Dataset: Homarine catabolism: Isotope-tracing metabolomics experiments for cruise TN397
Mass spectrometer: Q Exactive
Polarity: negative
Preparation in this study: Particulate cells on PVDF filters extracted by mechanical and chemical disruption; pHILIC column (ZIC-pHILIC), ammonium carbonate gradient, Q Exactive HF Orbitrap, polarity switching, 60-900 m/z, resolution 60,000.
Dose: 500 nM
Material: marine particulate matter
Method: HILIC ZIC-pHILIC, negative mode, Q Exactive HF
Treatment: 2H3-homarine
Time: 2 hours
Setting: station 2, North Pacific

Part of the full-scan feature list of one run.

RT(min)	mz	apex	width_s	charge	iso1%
11.23	215.0326	1.0e5	9	-	-
11.24	61.0175	4.2e5	7	-	-
11.24	61.0359	1.1e5	11	-	-
11.26	248.7660	4.7e4	8	-	-
11.29	91.0389	7.4e4	41	-	-
11.29	61.0088	4.5e4	7	-	-
11.31	280.1040	2.1e5	11	-	-
11.31	441.0377	1.3e5	10	-	-
11.31	214.0805	9.3e4	20	-	-
11.31	289.0546	8.3e4	8	-	-
11.31	93.0003	6.0e4	39	-	-
11.32	61.0006	5.4e5	49	-	-
11.32	535.1520	2.5e5	7	1	20
11.32	61.0267	8.3e4	20	-	-
11.32	237.0615	7.9e4	17	-	-
11.32	135.9700	6.8e4	25	-	-
11.34	195.0506	4.7e5	12	-	-
11.34	80.0107	4.5e4	11	-	-
11.35	289.0419	1.4e5	8	-	-
11.35	116.0243	9.6e4	7	-	-
11.35	128.0343	7.5e4	8	-	-
11.37	88.0393	4.9e5	8	-	-
11.37	91.0210	3.9e5	39	-	-
11.37	82.9598	5.7e4	55	-	-
11.37	79.0289	4.7e4	5	-	-
11.38	87.0440	3.7e5	127	-	-
11.38	122.0349	3.6e5	14	-	-
11.40	131.0453	4.2e5	8	-	-
11.40	148.0621	5.6e4	6	-	-
11.40	158.0715	5.1e4	9	-	-
11.41	331.1151	4.3e5	10	1	19
11.41	143.1069	2.5e5	107	-	-
11.41	287.1252	8.7e4	10	-	-
11.43	91.0209	3.8e5	10	-	-
11.43	115.0390	2.4e5	16	-	-
11.43	118.0499	6.8e4	10	-	-
11.43	61.0036	6.2e4	17	-	-
11.44	173.0450	3.5e5	11	-	-
11.44	61.0269	9.4e4	17	-	-
11.46	61.0013	2.8e5	6	-	-
11.46	138.0310	9.6e4	5	-	-
11.46	129.0548	9.0e4	29	-	-
11.47	243.0988	2.7e5	11	-	-
11.47	119.0354	4.9e4	14	-	-
11.49	176.0571	6.2e4	9	-	-
11.49	126.0299	4.7e4	7	-	-
11.50	71.0127	4.1e5	11	-	-
11.50	219.0509	5.3e4	7	-	-
11.50	133.9842	4.9e4	10	-	-
11.52	176.0824	7.2e4	16	-	-
11.52	121.0590	6.0e4	6	-	-
11.52	205.0723	5.6e4	15	-	-
11.52	230.1047	4.4e4	10	-	-
11.54	111.0189	1.8e5	18	-	-
11.54	140.9647	6.5e4	33	-	-
11.54	149.0541	5.0e4	7	-	-
11.54	125.0710	4.5e4	5	-	-
11.55	150.0665	3.0e5	18	-	-
11.55	132.9833	1.5e5	19	-	-
11.55	115.0291	8.3e4	8	-	-
11.55	101.0345	6.7e4	28	-	-
11.55	137.0540	5.5e4	8	-	-
11.55	147.0556	5.3e4	6	-	-
11.55	158.0352	5.1e4	8	-	-
11.55	158.0544	4.7e4	7	-	-
11.57	196.0624	7.2e4	5	-	-
11.57	200.0574	6.5e4	8	-	-
11.57	185.0459	5.8e4	8	-	-
11.57	211.0735	5.8e4	6	-	-
11.57	122.0713	5.6e4	9	-	-
11.57	218.1046	5.6e4	7	-	-
11.57	155.0355	5.4e4	8	-	-
11.57	237.0890	5.0e4	6	-	-
11.57	240.0894	4.9e4	5	-	-
11.58	81.0447	5.1e5	18	-	-
11.58	197.0216	1.5e5	12	-	-
11.58	242.0801	7.4e4	12	-	-
11.58	99.0440	4.7e4	29	-	-
11.60	171.0057	5.4e5	12	-	-
11.60	292.0725	1.1e5	8	-	-
11.60	159.0304	5.2e4	17	-	-
11.61	256.0957	1.5e5	10	-	-
11.61	148.9610	1.0e5	34	-	-
11.63	61.0359	1.2e5	22	-	-
11.63	235.9535	9.5e4	12	-	-
11.63	226.0485	6.6e4	8	-	-
11.63	127.0139	5.4e4	7	-	-
11.64	255.2332	1.6e5	145	-	-
11.64	288.9091	9.8e4	20	-	-
11.64	209.9339	8.8e4	18	-	-
11.64	170.9963	8.0e4	29	-	-
11.64	157.0115	5.5e4	15	-	-
11.64	113.0234	4.9e4	54	-	-
11.66	210.9314	3.9e5	16	-	-
11.66	61.1152	2.9e5	5	-	-
11.66	155.9461	1.1e5	17	-	-
11.66	117.0181	1.0e5	15	-	-
11.66	199.1701	6.4e4	10	-	-
11.66	174.9615	6.2e4	10	-	-
11.66	134.9809	5.4e4	17	-	-
11.67	232.9246	3.5e5	16	-	-
11.67	144.0558	2.4e5	19	-	-
11.67	194.9055	2.0e5	21	-	-
11.67	310.9024	1.8e5	11	-	-
11.67	286.9123	1.7e5	12	-	-
11.67	278.0008	1.5e5	10	-	-
11.67	61.0270	1.3e5	16	-	-
11.67	152.9703	9.5e4	30	-	-
11.67	171.1384	7.7e4	90	-	-
11.67	144.0144	7.4e4	7	-	-
11.67	94.9968	5.0e4	19	-	-
11.69	292.8920	9.6e4	14	-	-
11.69	156.9432	8.3e4	20	-	-
11.69	100.9981	6.9e4	11	-	-
11.69	132.0387	5.9e4	19	-	-
11.70	173.9569	3.4e5	19	-	-
11.70	134.9596	2.4e5	25	-	-
11.70	174.9542	2.4e5	17	-	-
11.70	130.9564	7.0e4	19	-	-
11.70	211.9308	4.8e4	11	-	-
11.70	182.0466	4.5e4	11	-	-
11.72	84.0192	2.4e5	8	-	-
11.72	146.0352	2.0e5	17	-	-
11.72	87.0076	1.6e5	97	-	-
11.72	159.0304	8.4e4	17	-	-
11.72	199.0735	7.8e4	19	-	-
11.72	83.0320	7.3e4	6	-	-
11.72	164.0652	6.6e4	22	-	-
11.72	96.0444	6.1e4	5	-	-
11.72	112.9845	6.0e4	8	-	-
11.72	96.0193	5.6e4	15	-	-
11.73	65.9974	5.0e5	12	-	-
11.73	108.0192	4.5e5	6	-	-
11.73	69.0082	3.8e5	6	-	-
11.73	76.0028	3.5e5	6	-	-
11.73	67.0289	2.8e5	16	-	-
11.73	96.0556	2.6e5	18	-	-
11.73	108.0556	2.0e5	16	-	-
11.73	107.0370	1.2e5	33	-	-
11.73	126.0299	8.5e4	15	-	-
11.73	135.0191	8.3e4	16	-	-
11.73	77.9685	7.8e4	29	-	-
11.73	129.0297	6.6e4	30	-	-
11.73	177.0411	5.3e4	7	-	-
11.75	78.9657	7.9e4	29	-	-
11.75	187.0734	6.2e4	7	-	-
11.76	346.0563	3.0e5	18	-	-
11.76	93.0003	6.7e4	34	-	-
11.78	94.9307	8.1e4	16	-	-
11.78	98.9729	5.7e4	11	-	-
11.78	114.0550	5.3e4	18	-	-
11.79	155.0354	1.3e5	11	-	-
11.79	80.0242	7.3e4	14	-	-
11.79	158.0546	6.2e4	14	-	-
11.81	214.0483	5.9e5	11	-	-
11.81	211.0375	4.2e5	11	-	-
11.83	85.0032	6.4e4	10	-	-
11.83	220.0837	4.9e4	12	-	-
11.83	92.0130	4.5e4	8	-	-
11.84	116.9275	2.9e5	71	-	-
11.84	76.9902	2.0e5	86	-	-
11.84	259.0412	7.0e4	8	-	-
11.84	61.0431	6.5e4	15	-	-
11.84	212.9375	6.4e4	22	-	-
11.86	214.0802	9.3e4	49	-	-
11.86	61.0368	6.8e4	8	-	-
11.86	137.0541	6.0e4	23	-	-
11.87	164.0710	1.6e5	16	-	-
11.87	61.0102	6.0e4	8	-	-
11.87	135.9701	4.7e4	12	-	-
11.87	113.0234	4.5e4	7	-	-
11.89	102.0549	3.2e5	4	-	-
11.89	87.0076	1.7e5	9	-	-
11.89	117.0196	1.6e5	18	-	-
11.89	61.0360	1.4e5	17	-	-
11.89	213.0739	1.1e5	9	-	-
11.89	255.1002	6.2e4	6	-	-
11.89	112.9845	5.1e4	4	-	-
11.89	117.0911	4.7e4	10	-	-
11.89	122.0543	4.6e4	7	-	-
11.89	257.9392	4.5e4	9	-	-
11.90	146.0714	2.6e5	7	-	-
11.90	110.0430	1.7e5	11	-	-
11.92	108.0193	4.1e5	11	-	-
11.92	107.0491	4.5e4	9	-	-
11.92	134.9809	4.5e4	8	-	-
11.93	188.0560	3.7e5	11	-	-
11.93	203.0569	7.4e4	36	-	-
11.93	125.0711	6.8e4	23	-	-
11.95	176.0459	9.0e4	13	-	-
11.95	168.0409	7.1e4	5	-	-
11.95	172.0510	6.8e4	9	-	-
11.95	108.0322	6.1e4	6	-	-
11.95	167.0569	6.0e4	40	-	-
11.95	226.8915	5.7e4	13	-	-
11.95	93.0196	5.5e4	12	-	-
11.96	141.0006	9.3e4	87	-	-
11.96	132.0294	6.3e4	10	-	-
11.96	173.0564	5.8e4	8	-	-
11.98	91.0389	6.3e4	13	-	-
11.98	237.0893	6.0e4	21	-	-
11.99	135.9442	2.2e5	34	-	-
11.99	115.0058	6.7e4	9	-	-
11.99	169.0976	5.1e4	16	-	-
12.01	237.1243	8.7e4	102	-	-
12.01	241.0845	8.1e4	10	-	-
12.01	61.0042	8.1e4	40	-	-
12.01	115.0503	6.7e4	40	-	-
12.01	129.0184	6.6e4	18	-	-
12.01	208.0826	5.4e4	10	-	-
12.03	85.0396	7.5e4	24	-	-
12.03	85.0031	6.8e4	11	-	-
12.04	61.0010	5.7e5	8	-	-
12.04	320.0114	2.1e5	13	-	-
12.04	85.0283	1.4e5	120	-	-
12.04	82.9598	9.0e4	38	-	-
12.04	188.0228	8.6e4	13	-	-
12.04	164.0652	8.1e4	74	-	-
12.04	170.9963	7.7e4	12	-	-
12.04	112.0506	7.4e4	12	-	-
12.04	152.0345	6.8e4	7	-	-
12.04	127.0140	4.7e4	7	-	-
12.06	61.0269	1.2e5	17	-	-
12.06	331.0464	7.5e4	5	-	-
12.06	293.0994	6.6e4	6	-	-
12.06	97.9721	6.5e4	9	-	-
12.07	202.0030	1.6e5	16	-	-
12.07	147.0422	1.1e5	11	-	-
12.07	68.0243	8.0e4	11	-	-
12.09	186.0253	5.6e5	17	1	11
12.09	61.1153	3.1e5	29	-	-
12.09	315.0689	2.9e5	11	1	19
12.09	134.0714	2.4e5	16	-	-
12.09	147.0555	9.2e4	28	-	-
12.09	109.0509	8.4e4	62	-	-
12.09	189.0412	7.2e4	8	-	-
12.09	187.0815	6.3e4	11	-	-
12.09	337.0511	5.9e4	12	-	-
12.09	126.0186	5.5e4	10	-	-
12.09	120.0319	4.6e4	8	-	-
12.10	315.0811	1.4e5	12	-	-
12.10	96.9590	1.1e5	8	-	-
12.12	168.0271	2.5e5	18	-	-
12.12	272.0543	9.4e4	13	-	-
12.12	228.0698	6.8e4	50	-	-
12.12	95.9750	5.6e4	11	-	-
12.12	113.0231	5.0e4	9	-	-
12.13	180.0773	9.1e4	10	-	-
12.13	131.0434	8.0e4	8	-	-
12.13	167.0568	7.6e4	39	-	-
12.13	149.0824	7.4e4	54	-	-
12.13	157.0115	6.7e4	24	-	-
12.13	182.0565	5.6e4	7	-	-
12.15	218.1046	6.1e4	11	-	-
12.16	200.0937	2.0e5	6	-	-
12.16	194.9965	1.8e5	11	-	-
12.16	117.0196	1.6e5	15	-	-
12.16	66.0166	1.3e5	21	-	-
12.16	119.0434	8.3e4	8	-	-
12.16	241.0844	8.1e4	29	-	-
12.16	155.0454	7.5e4	11	-	-
12.16	141.0198	6.7e4	6	-	-
12.16	207.0884	6.3e4	19	-	-
12.16	234.0995	5.4e4	7	-	-
12.18	341.1092	2.6e5	12	-	-
12.18	187.0734	7.4e4	45	-	-
12.18	119.0478	7.2e4	19	-	-
12.18	215.0095	6.8e4	9	-	-
12.18	178.0728	6.6e4	5	-	-
12.19	181.0137	1.2e5	13	-	-
12.19	185.0463	8.0e4	19	-	-
12.19	134.8937	5.8e4	7	-	-
12.21	116.0343	1.4e5	14	-	-
12.21	176.0460	1.3e5	22	-	-
12.21	217.0831	1.2e5	17	-	-
12.21	135.0384	8.3e4	56	-	-
12.21	99.0077	6.6e4	45	-	-
12.24	170.9962	6.8e4	12	-	-
12.24	339.0247	6.7e4	11	-	-
12.26	61.0430	5.8e4	8	-	-
12.27	78.9177	1.2e5	107	-	-
12.29	61.0044	7.4e4	13	-	-
12.29	166.0285	5.6e4	6	-	-
12.29	125.0540	5.2e4	10	-	-
12.30	174.0878	1.5e5	10	-	-
12.30	239.1052	8.0e4	39	-	-
12.30	92.9588	5.0e4	14	-	-
12.32	76.9901	2.2e5	6	-	-
12.32	135.0667	1.7e5	20	-	-
12.32	122.0714	9.4e4	76	-	-
12.32	108.0322	6.6e4	4	-	-
12.32	176.0654	6.2e4	7	-	-
12.32	82.0480	6.1e4	14	-	-
12.33	61.0012	4.1e5	6	-	-
12.33	160.0610	3.5e5	11	-	-
12.33	117.0198	1.9e5	7	-	-
12.33	243.0999	9.5e4	16	-	-
12.33	227.1050	7.5e4	14	-	-
12.33	218.0679	6.8e4	8	-	-
12.33	240.0892	4.8e4	9	-	-
12.33	197.0830	4.8e4	8	-	-
12.33	94.9307	4.5e4	8	-	-
12.35	131.0816	1.5e5	12	-	-
12.35	164.0571	7.9e4	37	-	-
12.35	112.0030	6.2e4	25	-	-
12.36	208.9343	1.6e5	14	-	-
12.36	173.9569	9.2e4	24	-	-
12.36	210.9315	6.9e4	16	-	-
12.38	89.0133	4.3e5	21	-	-
12.38	96.0192	8.5e4	27	-	-
12.38	174.0407	7.8e4	6	-	-
12.38	172.0510	7.5e4	40	-	-
12.38	226.0734	7.3e4	22	-	-
12.38	207.0884	7.0e4	8	-	-
12.39	162.0666	5.4e5	23	-	-
12.39	107.0369	1.7e5	30	-	-
12.39	213.0890	1.6e5	12	-	-
12.39	137.0460	1.6e5	12	-	-
12.39	203.0934	1.6e5	8	-	-
12.39	155.0355	1.4e5	20	-	-
12.39	78.9579	1.3e5	10	-	-
12.39	97.0032	1.2e5	26	-	-
12.39	139.0616	7.0e4	26	-	-
12.39	151.0698	7.0e4	8	-	-
12.39	201.0891	6.9e4	8	-	-
12.39	124.0142	5.9e4	41	-	-
12.41	84.0080	2.3e5	102	-	-
12.41	117.0198	2.0e5	5	-	-
12.41	183.0671	1.7e5	23	-	-
12.41	142.0402	1.7e5	10	-	-
12.41	72.9919	1.7e5	67	-	-
12.41	244.0592	1.3e5	10	-	-
12.41	172.0096	1.3e5	13	-	-
12.41	182.0580	9.9e4	17	-	-
12.41	123.0666	9.9e4	29	-	-
12.41	131.0606	7.0e4	12	-	-
12.41	95.9750	4.9e4	7	-	-
12.41	126.0663	4.6e4	22	-	-
12.43	134.9597	1.6e5	76	-	-
12.43	156.0407	6.0e4	25	-	-
12.43	157.0115	5.3e4	7	-	-
12.44	88.0393	3.0e5	12	-	-
12.44	115.0026	6.1e4	22	-	-
12.44	135.9701	4.5e4	11	-	-
12.46	154.9466	2.0e5	27	-	-
12.46	61.0045	1.2e5	14	-	-
12.46	61.0270	1.2e5	10	-	-
12.47	182.0467	7.1e4	59	-	-
12.47	137.0711	6.2e4	12	-	-
12.47	228.0698	5.1e4	9	-	-
12.47	78.9657	4.8e4	17	-	-
12.49	116.9275	2.8e5	66	-	-
12.49	94.0287	2.3e5	34	-	-
12.49	106.0163	8.4e4	14	-	-
12.49	170.0466	7.3e4	24	-	-
12.49	69.0163	6.1e4	15	-	-
12.49	231.0999	4.7e4	12	-	-
12.50	84.0444	9.4e4	39	-	-
12.50	168.0772	6.9e4	14	-	-
12.50	151.0699	6.9e4	43	-	-
12.50	219.0885	6.8e4	37	-	-
12.50	189.0413	6.0e4	15	-	-
12.50	227.1048	5.6e4	23	-	-
12.50	220.0837	5.5e4	19	-	-
12.50	141.0198	5.0e4	9	-	-
12.54	61.0174	5.2e5	10	-	-
12.54	76.9902	2.4e5	16	-	-
12.54	158.0545	7.3e4	27	-	-
12.54	141.0660	6.3e4	38	-	-
12.54	201.0890	6.2e4	14	-	-
12.54	174.9541	5.8e4	18	-	-
12.55	172.0703	8.1e4	36	-	-
12.55	82.0480	6.6e4	25	-	-
12.55	155.0454	5.6e4	16	-	-
12.55	103.0152	4.5e4	10	-	-
12.55	151.0391	4.4e4	18	-	-
12.57	122.0238	7.6e4	26	-	-
12.57	152.9704	6.4e4	38	-	-
12.58	207.0885	7.0e4	11	-	-
12.58	80.0004	6.1e4	8	-	-
12.58	136.0143	5.7e4	29	-	-
12.58	197.0578	5.4e4	8	-	-
12.58	197.0829	5.2e4	11	-	-
12.58	105.0322	4.5e4	8	-	-
12.60	94.0036	2.4e5	13	-	-
12.60	184.0624	2.1e5	40	-	-
12.60	100.0029	1.2e5	31	-	-
12.60	154.0614	1.1e5	21	-	-
12.60	68.0243	8.2e4	36	-	-
12.60	152.0821	7.8e4	17	-	-
12.60	187.0815	6.0e4	7	-	-
12.60	139.0140	5.3e4	19	-	-
12.60	253.0844	5.2e4	6	-	-
12.61	84.0080	2.1e5	37	-	-
12.61	117.0198	2.0e5	9	-	-
12.61	84.0273	1.6e5	43	-	-
12.61	112.0393	1.5e5	12	-	-
12.61	94.0399	1.4e5	10	-	-
12.61	115.0139	1.3e5	29	-	-
12.61	61.0271	1.1e5	17	-	-
